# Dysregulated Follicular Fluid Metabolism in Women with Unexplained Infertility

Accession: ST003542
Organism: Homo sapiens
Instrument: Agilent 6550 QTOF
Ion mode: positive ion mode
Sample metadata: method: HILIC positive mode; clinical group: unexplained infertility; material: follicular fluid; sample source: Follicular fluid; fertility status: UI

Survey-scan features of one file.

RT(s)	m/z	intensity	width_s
806	299.178	1.3e3	84
806	160.131	1.3e3	56
806	381.079	1.3e3	44
806	104.069	1.2e3	97
810	310.150	2.6e3	75
810	202.082	2.2e3	21
810	325.142	2.2e3	385
810	493.276	2.1e3	277
810	509.275	1.5e3	346
810	244.116	1.5e3	141
810	361.103	1.5e3	226
810	540.285	1.4e3	311
810	466.232	1.4e3	27
810	492.279	1.4e3	320
810	273.098	1.3e3	30
810	271.103	1.1e3	27
810	287.131	1.1e3	48
810	132.101	1.1e3	21
810	446.242	1.1e3	57
815	439.219	8.1e3	426
815	391.168	4.0e3	23
815	188.091	2.6e3	27
815	237.032	1.6e3	202
815	606.324	1.4e3	188
815	273.088	1.3e3	41
815	361.152	1.0e3	27
815	327.051	1.0e3	30
815	679.375	9.5e2	44
819	369.073	4.0e3	18
819	178.060	2.9e3	259
819	391.231	1.6e3	97
819	210.110	1.2e3	27
819	521.306	1.2e3	85
819	242.124	9.4e2	59
824	248.111	5.0e3	27
824	308.088	4.7e3	54
824	296.130	2.7e3	432
824	318.126	2.5e3	114
824	459.183	1.9e3	371
824	536.287	1.2e3	59
